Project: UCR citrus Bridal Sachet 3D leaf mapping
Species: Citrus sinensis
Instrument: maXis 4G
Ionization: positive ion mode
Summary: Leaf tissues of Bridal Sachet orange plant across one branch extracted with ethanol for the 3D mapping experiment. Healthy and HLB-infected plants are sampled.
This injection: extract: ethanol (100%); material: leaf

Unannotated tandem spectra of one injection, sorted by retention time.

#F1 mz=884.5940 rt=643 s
Mass|Height
133.0688|8
133.0854|24
149.0940|8
152.0163|7
165.0940|10
221.1561|8
233.1832|23
234.1913|7
259.2105|15
277.2165|14
469.2804|7
867.5826|25
868.5664|9
884.6000|100

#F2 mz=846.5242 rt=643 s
Mass|Height
89.0566|8
167.0976|6
187.1111|6
234.1956|9
259.1154|6
275.1986|7
494.1647|6
524.2945|6
567.2949|7
595.3351|6
842.4748|7
842.5735|25
843.5739|8
846.5262|100

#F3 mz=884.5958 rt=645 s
Mass|Height
87.0411|12
89.0577|14
121.0672|7
129.0952|7
133.0852|19
233.1908|29
277.2274|8
348.2430|6
664.5076|8
713.4324|7
760.3981|7
867.5551|11
868.5730|12
884.5933|100

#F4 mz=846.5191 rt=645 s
Mass|Height
243.1246|6
313.2799|7
331.1806|4
331.2538|5
431.9352|4
465.1941|4
479.2464|6
507.2703|6
713.4455|4
714.4565|6
808.0090|4
842.5687|20
843.5885|8
846.5258|100

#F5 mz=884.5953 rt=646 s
Mass|Height
89.0583|7
133.0794|8
165.0868|14
177.1167|5
215.0908|7
233.1902|12
247.2156|6
277.2133|10
463.2556|10
759.4750|6
867.5751|12
868.5778|6
881.4706|5
884.5958|100

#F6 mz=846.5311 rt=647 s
Mass|Height
89.0620|9
171.0622|5
199.0970|10
215.0880|4
277.2106|6
282.9356|5
419.2322|7
435.1600|5
826.5305|5
826.5906|5
842.5759|21
843.5042|5
843.5836|14
846.5271|100

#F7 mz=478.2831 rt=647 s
Mass|Height
113.1258|32
133.0856|65
198.1311|18
298.1733|18
407.2025|19
411.2317|36
435.2096|20
451.2257|18
459.2770|24
467.2856|27
467.3314|25
475.8107|18
476.2959|20
478.2889|100

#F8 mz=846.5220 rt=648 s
Mass|Height
127.0311|4
133.0932|4
185.0768|4
217.9512|5
235.1824|4
277.2110|9
310.1769|4
362.8593|7
595.3318|4
719.4216|4
808.0051|4
842.5790|18
843.5778|8
846.5234|100

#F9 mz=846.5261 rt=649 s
Mass|Height
149.0896|10
155.0777|10
156.0945|6
218.0747|9
227.1233|9
243.1182|16
246.0898|6
271.1472|8
287.1456|6
595.3239|11
808.0109|6
842.5637|10
843.5682|16
846.5240|100

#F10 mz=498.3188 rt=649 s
Mass|Height
133.0845|18
166.0966|17
177.1106|37
233.1960|19
326.2068|24
348.2191|16
433.2426|24
489.3175|23
489.8007|17
490.3150|17
494.3186|20
495.3221|100
496.3287|24
498.3199|17

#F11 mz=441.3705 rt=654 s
Mass|Height
89.0564|10
121.0644|20
133.0655|6
133.0862|9
207.1706|6
209.1121|10
233.1861|10
249.0138|6
277.2168|19
315.1783|52
316.1767|8
427.3060|100
428.3059|15
441.3704|51

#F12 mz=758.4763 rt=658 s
Mass|Height
136.0826|2
163.0296|2
199.0907|2
243.1195|4
287.1544|3
291.1323|2
331.1734|3
479.2441|2
507.2831|2
525.2754|2
685.3701|3
754.5292|5
755.5238|3
758.4759|100

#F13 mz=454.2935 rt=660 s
Mass|Height
89.0583|60
184.8903|18
210.1144|33
233.1285|19
253.1532|19
324.8514|26
336.1862|23
363.1415|31
389.7145|24
390.2197|33
441.2974|21
447.2424|23
451.2917|100
452.3505|19

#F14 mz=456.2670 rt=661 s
Mass|Height
90.0637|7
121.0648|7
133.0843|26
144.0759|9
165.0915|10
177.1093|18
205.1866|7
240.1647|9
248.1264|9
254.1416|14
277.2215|8
454.2938|9
454.3613|8
456.2707|100

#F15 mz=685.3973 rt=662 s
Mass|Height
115.0533|8
169.0977|7
231.0808|9
353.2850|10
381.6712|8
391.1791|10
421.2453|12
437.2435|10
452.2918|7
493.2604|7
494.3142|8
681.4460|9
683.3936|52
685.3898|100

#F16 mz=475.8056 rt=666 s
Mass|Height
89.0618|55
133.0837|83
165.0880|70
166.0886|49
188.1037|43
210.1178|100
221.1382|91
233.1846|38
408.7491|81
411.2335|36
411.7215|45
464.8147|36
467.7922|57
475.8034|38

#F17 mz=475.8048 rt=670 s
Mass|Height
89.0615|80
121.0659|68
133.0842|97
177.1118|100
188.1022|67
197.1143|53
210.1149|57
227.1180|46
232.1263|43
233.2001|53
304.1882|49
408.7552|47
464.8148|44
465.8201|44

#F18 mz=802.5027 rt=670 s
Mass|Height
199.0919|5
215.0918|6
243.1249|4
272.1639|3
278.2202|3
315.1795|3
375.2004|6
524.2714|4
568.3011|3
730.3994|5
781.5314|5
798.5576|17
799.5454|6
802.4974|100

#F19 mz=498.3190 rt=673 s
Mass|Height
89.0593|17
165.0928|25
217.1235|9
233.1864|18
254.1358|14
265.1604|16
309.1884|12
340.2709|10
431.7583|18
487.3615|9
487.5419|10
490.3070|17
495.3210|100
496.3227|29

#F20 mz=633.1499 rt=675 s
Mass|Height
223.0629|7
224.0600|10
225.0411|10
268.0091|8
285.0113|12
286.0088|8
301.0622|11
357.0688|15
371.1034|14
372.0962|8
373.0993|33
374.0898|8
447.1122|13
633.1525|100

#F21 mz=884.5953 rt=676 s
Mass|Height
89.0551|5
121.0643|8
133.0870|12
175.0945|8
177.1105|10
221.1373|6
233.1925|27
251.0800|5
277.2085|11
313.1719|6
741.4470|5
867.5577|9
868.5722|7
884.5945|100

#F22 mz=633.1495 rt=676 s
Mass|Height
133.0894|9
223.0618|9
225.0437|13
228.0244|12
284.0443|10
287.0100|14
299.0651|30
301.0550|11
357.0653|26
359.0338|11
372.1019|20
373.0970|20
631.1352|9
633.1519|100

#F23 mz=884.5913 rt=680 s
Mass|Height
133.0842|21
135.0818|6
147.0822|7
165.0958|5
177.1084|8
221.1304|6
233.1927|13
233.2828|5
277.2148|17
713.4412|11
757.4567|6
867.5653|14
868.5653|8
884.5875|100

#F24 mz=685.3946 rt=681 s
Mass|Height
133.0831|7
162.9967|7
169.0840|6
225.1466|5
347.7841|7
488.8790|6
507.3779|7
600.0925|6
625.3666|7
641.3556|7
669.4307|5
682.5848|7
683.3775|25
685.3882|100

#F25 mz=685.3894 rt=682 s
Mass|Height
181.1004|7
319.1367|9
323.2540|7
327.1241|7
389.2570|10
434.7595|8
625.3922|9
632.5570|10
647.5278|7
664.2847|7
682.2755|7
683.3220|7
683.4060|33
685.3975|100

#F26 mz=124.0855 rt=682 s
Mass|Height
83.0597|11
124.0857|100

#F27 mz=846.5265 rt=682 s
Mass|Height
184.8873|4
243.1201|7
279.2230|5
287.1345|6
380.9458|3
419.2104|4
507.2739|4
508.2743|3
611.3267|7
713.4430|4
780.8177|4
842.5712|15
843.5729|4
846.5249|100

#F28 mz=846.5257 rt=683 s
Mass|Height
119.0874|4
171.0636|4
184.8850|4
199.0982|4
523.2823|4
595.3093|4
740.8008|4
773.4233|5
807.9836|4
825.5288|5
842.5082|4
842.5796|17
843.5937|4
846.5288|100

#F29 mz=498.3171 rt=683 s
Mass|Height
89.0609|15
113.1330|15
133.0837|33
232.1223|28
233.1965|15
301.7168|9
345.7211|10
433.2383|19
489.8011|10
494.3043|9
495.3173|100
495.3666|15
496.3180|29
498.3196|18

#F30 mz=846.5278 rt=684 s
Mass|Height
133.0842|3
229.0941|3
232.0860|3
263.1669|4
315.1733|3
321.1702|3
347.1680|5
479.2652|5
523.2899|4
567.3073|3
825.5561|4
842.5715|14
843.5840|9
846.5286|100
